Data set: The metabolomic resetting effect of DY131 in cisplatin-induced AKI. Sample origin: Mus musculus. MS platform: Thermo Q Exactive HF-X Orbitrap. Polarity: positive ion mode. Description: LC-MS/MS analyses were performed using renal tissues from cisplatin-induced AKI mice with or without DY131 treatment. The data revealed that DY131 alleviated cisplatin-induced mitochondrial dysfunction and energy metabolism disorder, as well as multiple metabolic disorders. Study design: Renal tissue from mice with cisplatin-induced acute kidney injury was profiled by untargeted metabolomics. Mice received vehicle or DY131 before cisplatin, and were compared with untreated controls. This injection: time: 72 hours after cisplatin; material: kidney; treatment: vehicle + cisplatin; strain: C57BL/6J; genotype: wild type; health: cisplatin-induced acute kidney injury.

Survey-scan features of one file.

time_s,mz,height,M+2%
33,644.6,4.9e5,-
34,518.5,1.1e7,-
34,536.5,7.3e6,-
34,520.5,6.1e6,-
34,538.5,4.1e6,-
34,282.3,2.7e6,-
34,376.3,2.4e6,-
34,262.2,1.4e6,-
34,264.3,6.7e5,-
35,144.1,3.6e6,-
35,385.3,2.7e6,-
35,298.3,2.5e6,-
35,280.3,2.2e6,-
35,438.4,6.2e5,-
36,884.5,6.5e6,-
36,296.3,2.7e6,-
36,868.5,9.2e5,-
36,294.2,7.2e5,-
36,279.2,4.8e5,-
36,324.3,4.8e5,-
37,337.3,2.1e7,-
37,386.3,9.4e6,-
37,339.3,9.1e6,-
37,146.1,8.1e6,-
37,361.3,3.4e6,-
37,180.1,2.6e6,-
37,838.6,1.5e6,-
37,228.2,1.5e6,-
37,120.1,1.3e6,-
37,86.1,1.0e6,-
37,245.2,9.0e5,-
37,311.3,7.3e5,-
37,118.1,6.3e5,-
37,91.1,6.3e5,-
38,577.5,5.8e6,-
38,288.3,5.7e6,-
38,316.3,2.4e6,-
38,102.1,1.9e6,-
38,132.1,1.5e6,-
38,603.5,1.0e6,-
38,575.5,9.5e5,-
38,344.3,9.0e5,-
38,208.2,5.7e5,-
38,599.5,5.3e5,-
38,203.1,4.9e5,-
39,792.6,7.3e7,18
39,806.6,6.8e7,-
39,818.6,1.9e7,18
39,810.6,1.8e7,16
39,834.6,1.2e7,-
39,816.6,9.0e6,-
39,832.6,8.8e6,-
39,830.6,8.1e6,-
39,766.6,5.4e6,-
39,790.6,5.3e6,-
39,854.6,2.9e6,-
39,774.5,1.9e6,-
39,184.1,1.4e6,-
39,778.6,1.1e6,-
39,776.6,6.9e5,-
39,74.1,4.6e5,-
39,858.6,4.3e5,-
39,782.6,3.4e7,-
39,768.6,6.7e6,-
39,780.5,2.5e6,-
39,748.5,1.3e6,-
39,750.5,1.1e6,-
39,764.5,9.9e5,-
39,752.6,5.0e5,-
40,784.6,1.3e7,-
40,786.6,7.6e6,19
40,725.5,6.4e5,-
42,744.6,1.2e6,-
42,756.6,9.7e5,-
44,145.0,1.9e6,-
44,147.0,8.5e5,-
45,385.3,2.3e6,-
47,337.3,2.9e6,-
47,339.3,1.3e6,-
48,122.1,1.9e6,-
48,104.1,2.1e6,-
50,173.1,5.2e5,-
50,212.2,4.9e5,-
51,134.1,1.5e6,-
51,175.1,1.0e6,-
51,87.1,5.2e5,-
52,90.1,1.8e6,-
52,764.5,6.3e5,-
56,295.1,6.8e5,-
57,108.1,1.0e7,-
57,125.1,2.9e6,-
58,316.3,1.1e6,-
58,87.1,6.4e5,-
59,288.3,3.4e6,-
60,134.1,7.4e6,-
60,80.0,9.1e5,-
60,97.0,5.3e5,-
61,123.1,4.7e8,-
61,758.6,1.8e7,-
61,760.6,7.8e6,13
61,164.1,3.4e6,-
61,119.1,1.7e6,-
61,854.6,1.7e6,25
61,122.7,1.2e6,-
61,123.4,1.1e6,-
61,246.2,1.1e6,-
61,274.3,7.2e5,-
61,745.6,5.9e5,-
61,96.0,4.9e5,-
61,127.1,4.2e5,-
62,818.6,7.6e6,19
62,732.6,1.5e6,-
62,120.1,1.3e6,-
62,746.6,6.1e5,-
63,834.6,4.3e6,-
63,816.6,3.0e6,-
63,734.6,2.8e6,14
63,577.5,1.1e6,-
63,756.6,1.0e6,-
63,87.1,6.9e5,-
64,790.6,2.1e6,-
64,130.1,2.0e6,-
64,774.5,1.2e6,29
65,792.6,2.4e7,17
65,832.6,3.3e6,-
65,830.6,2.8e6,-
65,772.5,4.2e5,-
66,810.6,6.6e6,-
66,752.6,5.1e5,-
67,749.5,4.6e5,-
67,750.5,9.1e5,-
69,808.6,6.8e6,-
69,86.1,5.1e5,-
73,748.5,9.1e5,-
74,110.1,8.5e5,-
74,97.0,4.4e5,-
76,806.6,2.4e7,-
76,809.6,2.9e6,-
76,812.6,1.0e6,-
76,795.6,1.0e6,-
76,111.1,1.2e7,-
82,147.1,1.4e6,-
83,814.6,4.5e5,-
84,282.3,4.5e6,-
84,300.3,3.1e6,-
85,153.1,7.9e6,-
86,177.1,1.2e6,-
87,280.3,2.3e6,-
90,724.5,1.3e6,-
90,161.1,7.8e5,-
93,250.1,2.1e6,-
94,298.1,4.8e6,-
95,136.1,1.5e6,-
95,110.1,6.7e5,-
96,87.1,6.1e5,-
97,151.1,5.8e5,-
98,128.1,4.3e6,-
98,795.6,6.5e5,-
98,804.5,4.7e5,-
109,804.5,5.0e5,-
114,764.5,9.0e5,-
114,246.2,1.1e6,-
115,725.5,5.6e5,-
118,780.5,9.3e5,-
119,812.6,6.8e5,-
120,113.1,6.9e5,-
128,244.3,4.6e5,-
132,787.6,2.8e6,-
132,740.5,1.6e6,-
135,758.6,2.3e7,-
135,744.6,1.4e6,-
135,788.6,1.3e6,-
135,756.6,1.2e6,-
136,741.5,7.1e5,-
137,761.6,4.0e6,-
137,746.6,7.7e5,-
141,760.6,1.0e7,-
141,732.6,2.0e6,-
141,730.5,4.6e5,-
142,742.5,7.3e5,-
148,734.6,7.6e6,10
148,235.1,5.4e5,-
152,87.1,7.3e5,-
152,706.5,4.5e5,-
154,137.0,4.7e5,-
154,128.1,1.4e6,-
154,204.1,9.1e5,-
154,191.1,7.1e5,-
155,101.1,4.8e5,-
156,151.1,7.5e5,-
156,222.1,4.2e5,-
157,154.1,1.9e6,-
157,170.1,5.9e5,-
159,181.0,8.8e5,-
160,816.6,1.0e7,-
160,878.6,1.3e6,23
160,385.3,6.2e5,-
161,854.6,3.7e6,25
161,814.6,2.3e6,-
162,774.5,6.0e6,30
163,790.6,5.2e6,-
163,772.5,1.9e6,-
163,858.6,5.2e5,-
163,818.6,2.4e7,21
163,748.5,4.5e6,-
163,750.5,4.0e6,-
163,752.6,2.4e6,-
164,834.6,1.6e7,23
164,832.6,1.2e7,-
164,830.6,9.1e6,-
165,792.6,8.5e7,16
165,810.6,2.8e7,14
165,724.5,5.6e6,-
166,804.5,2.7e6,-
167,806.6,1.1e8,27
167,778.6,1.6e6,-
168,782.6,7.9e7,-
168,625.5,8.1e5,-
169,768.6,1.6e7,19
169,766.5,1.1e7,-
169,780.5,6.5e6,-
169,837.6,1.7e6,-
169,813.6,1.5e6,-
169,726.5,1.4e6,26
169,627.5,1.3e6,-
169,145.0,7.6e5,-
170,784.6,5.8e7,-
170,786.6,4.6e7,19
170,764.5,6.0e6,-
171,740.5,8.5e6,-
171,184.1,1.9e6,-
171,599.5,7.4e5,-
171,702.5,6.0e5,-
171,700.5,4.9e5,-
172,744.6,8.1e6,-
172,756.6,7.1e6,-
172,746.6,3.9e6,-
172,772.6,1.1e6,-
172,758.6,1.5e8,-
172,760.6,5.9e7,10
172,754.5,6.7e5,-
173,732.6,1.3e7,-
173,742.5,4.4e6,-
173,601.5,5.1e5,-
174,734.6,5.1e7,12
174,730.5,2.8e6,-
175,716.5,4.1e6,-
175,720.6,1.2e6,-
175,718.6,1.2e6,-
175,575.5,4.9e5,-
175,102.1,4.8e5,-
176,706.5,4.2e6,9
176,764.6,1.3e6,-
176,704.5,6.3e5,-
176,774.6,5.3e5,-
176,692.6,4.6e5,-
177,257.1,4.5e5,-
178,181.0,2.5e6,-
178,108.1,8.1e5,-
179,222.1,9.9e5,-
179,165.1,7.6e5,-
180,111.1,3.7e6,3
180,154.1,5.5e5,-
183,866.6,1.7e6,-
184,137.0,5.7e8,-
184,273.1,7.7e6,-
184,159.0,3.7e6,-
184,175.0,1.5e6,-
184,136.6,1.3e6,-
184,119.0,1.2e6,-
184,110.0,1.1e6,-
184,200.0,7.0e5,-
184,224.0,5.4e5,-
185,114.1,2.5e8,-
185,250.1,1.7e7,-
185,227.1,7.8e6,-
185,178.1,3.8e6,-
186,268.1,2.5e8,1
186,155.1,5.6e5,-
187,136.1,6.8e7,-
187,404.1,3.5e6,-
189,126.0,5.4e5,-
189,713.1,2.2e6,-
189,715.1,1.5e6,-
189,711.1,1.4e6,-
189,717.1,8.6e5,-
189,709.1,7.3e5,-
190,102.1,4.7e5,-
190,338.0,4.6e5,-
192,240.1,5.5e5,-
193,198.0,7.2e5,-
194,331.2,6.4e6,4
199,454.4,9.8e5,-
199,472.3,7.0e5,-
199,456.4,6.5e5,-
199,701.6,7.1e6,-
199,128.1,3.8e6,-
199,226.1,1.9e6,-
199,112.1,1.3e6,-
199,145.0,6.3e5,-
200,448.3,3.7e6,-
201,426.4,7.1e6,-
201,428.4,6.2e6,-
201,181.0,4.2e6,-
201,222.1,1.6e6,-
201,165.1,1.4e6,-
202,317.2,1.2e6,-
203,811.7,7.5e6,-
203,813.7,5.6e6,15
203,424.3,3.9e6,-
203,809.7,1.1e6,-
203,175.1,9.9e5,-
203,799.7,4.6e5,-
204,400.3,1.1e7,-
204,785.6,3.0e6,29
204,162.1,5.8e5,-
204,198.1,4.2e5,-
205,136.1,2.6e7,-
205,159.1,3.0e6,-
205,164.1,2.3e6,-
205,257.0,2.3e6,-
205,398.3,1.3e6,-
205,122.1,7.2e5,-
205,145.0,5.8e5,-
205,249.1,5.7e5,-
205,336.1,4.4e5,-
206,166.1,8.2e6,-
206,757.6,7.2e5,-
206,759.6,5.5e5,-
207,190.0,3.8e6,-
207,731.6,1.4e6,9
207,729.6,1.1e6,-
207,396.3,5.1e5,-
207,450.3,4.6e5,-
209,184.1,5.0e6,-
209,372.3,2.0e6,-
209,370.3,7.3e5,-
209,725.6,7.2e5,23
209,703.6,6.3e7,9
209,701.6,3.0e7,-
210,689.6,1.3e6,-
210,675.5,6.7e5,-
211,568.3,6.5e6,10
211,142.0,2.7e6,-
211,124.0,6.2e5,-
211,508.4,4.4e5,-
212,506.4,1.4e6,-
212,206.0,1.3e6,-
213,544.3,8.4e6,-
214,520.3,6.9e6,-
214,504.3,4.9e5,-
215,522.4,1.2e7,-
215,627.5,9.1e6,9
215,904.6,3.4e6,15
215,480.3,3.3e6,-
215,625.5,2.1e6,-
215,887.6,1.6e6,18
215,651.5,1.1e6,-
215,902.6,7.4e5,-
215,928.6,5.1e5,-
215,542.3,5.0e5,-
216,520.3,2.3e7,-
216,128.1,4.0e6,-
216,623.5,1.2e6,-
216,466.3,8.5e5,-
217,464.3,2.3e6,-
217,599.5,1.6e6,-
217,552.4,5.1e5,-
218,502.3,2.3e6,-
218,550.4,8.0e5,-
218,601.5,7.5e5,-
218,361.3,6.4e5,-
219,524.4,7.3e7,8
219,812.5,4.7e6,14
219,538.4,1.0e6,-
219,603.5,8.8e5,-
219,836.5,8.6e5,-
219,462.3,7.6e5,-
219,810.5,7.0e5,-
219,438.3,2.3e6,-
220,522.4,1.6e7,-
220,546.4,1.1e6,-
220,575.5,5.3e5,-
220,1047.7,4.8e5,-
220,808.5,4.3e5,-
221,496.3,7.1e7,-
221,510.4,3.7e6,-
221,784.5,1.6e6,24
221,1019.7,6.5e5,-
222,520.3,1.2e7,-
222,444.4,9.2e5,-
223,496.3,2.0e8,5
223,991.7,4.2e6,-
223,442.4,1.8e6,-
223,104.1,6.8e5,-
224,508.4,4.3e6,-
224,518.3,2.1e6,-
224,788.5,1.0e6,-
224,496.1,9.0e5,-
224,534.3,8.5e5,-
